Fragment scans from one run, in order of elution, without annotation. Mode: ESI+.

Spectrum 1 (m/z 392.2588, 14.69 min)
[
57.0722 <0.020>
71.0875 <0.031>
149.0231 <1.000>
150.0267 <0.500>
167.0337 <0.123>
168.0372 <0.055>
271.9401 <0.042>
279.1591 <0.026>
280.1625 <0.061>
]

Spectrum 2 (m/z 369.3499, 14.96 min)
[
135.1156 <0.067>
147.1163 <0.064>
161.1317 <0.074>
164.9541 <0.249>
182.9629 <0.121>
192.9610 <0.092>
266.9789 <1.000>
311.1249 <0.043>
352.2003 <0.046>
369.3510 <0.916>
]

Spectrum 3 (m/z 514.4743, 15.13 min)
[
88.1136 <1.000>
102.1288 <0.066>
271.9558 <0.031>
454.2040 <0.159>
497.3779 <0.062>
514.4741 <0.752>
]

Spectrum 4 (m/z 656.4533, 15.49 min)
[
281.0123 <0.231>
309.0454 <0.597>
325.0371 <0.189>
327.0544 <0.334>
549.2960 <0.233>
579.3400 <0.206>
591.3713 <1.000>
609.3739 <0.191>
621.4131 <0.385>
639.4260 <0.314>
]

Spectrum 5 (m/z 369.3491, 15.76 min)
[
161.1339 <0.043>
164.9535 <0.294>
182.9645 <0.106>
192.9585 <0.078>
266.9788 <1.000>
309.0554 <0.039>
311.1266 <0.057>
334.2796 <0.066>
352.1996 <0.077>
369.3510 <0.569>
]

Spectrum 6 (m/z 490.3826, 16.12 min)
[
57.0737 <0.031>
88.1128 <0.024>
100.1128 <0.401>
318.1104 <0.037>
336.1235 <0.057>
371.2398 <1.000>
391.2832 <0.041>
429.9328 <0.085>
473.2971 <0.045>
490.3852 <0.546>
]

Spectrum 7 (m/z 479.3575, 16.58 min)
[
88.1133 <1.000>
89.1164 <0.215>
377.0105 <0.020>
]

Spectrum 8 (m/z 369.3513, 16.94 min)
[
164.9533 <0.219>
182.9657 <0.070>
192.9593 <0.093>
221.0052 <0.033>
265.0383 <0.028>
266.9792 <1.000>
311.1273 <0.062>
334.2812 <0.032>
352.1939 <0.055>
369.3486 <0.361>
]

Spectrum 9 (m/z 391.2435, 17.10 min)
[
71.0874 <0.028>
113.1330 <0.021>
149.0236 <1.000>
167.0337 <0.123>
279.1587 <0.058>
]

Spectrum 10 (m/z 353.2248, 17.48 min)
[
88.1112 <0.006>
149.0239 <0.006>
232.9188 <0.013>
250.9338 <0.009>
262.0891 <0.007>
292.8544 <0.006>
292.9539 <0.014>
292.9945 <0.005>
293.0665 <0.006>
353.2292 <1.000>
]

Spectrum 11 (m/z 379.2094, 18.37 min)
[
149.0221 <0.105>
172.9437 <0.109>
196.9436 <0.096>
214.9533 <1.000>
232.9641 <0.234>
256.9617 <0.246>
257.0008 <0.178>
258.9556 <0.288>
274.9755 <0.153>
275.0099 <0.175>
]

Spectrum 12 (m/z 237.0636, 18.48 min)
[
98.9761 <1.000>
116.9693 <0.095>
116.9859 <0.053>
158.9967 <0.560>
159.0333 <0.219>
177.0057 <0.169>
177.0448 <0.058>
195.0350 <0.106>
219.0206 <0.044>
219.0525 <0.107>
]

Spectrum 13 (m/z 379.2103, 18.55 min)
[
172.9439 <0.190>
196.9441 <0.087>
214.9547 <1.000>
232.9639 <0.237>
256.9651 <0.318>
256.9985 <0.096>
258.9551 <0.231>
274.9753 <0.143>
275.0089 <0.182>
318.9980 <0.095>
]

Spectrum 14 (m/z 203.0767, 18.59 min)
[
82.9990 <0.647>
101.0087 <1.000>
111.0049 <0.063>
119.0198 <0.186>
125.0260 <0.074>
143.0195 <0.262>
143.0548 <0.450>
161.0319 <0.081>
161.0648 <0.240>
203.0750 <0.079>
]

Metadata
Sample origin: Homo sapiens
Time: visit 3
Material: plasma
Clinical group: metabolic syndrome
Project: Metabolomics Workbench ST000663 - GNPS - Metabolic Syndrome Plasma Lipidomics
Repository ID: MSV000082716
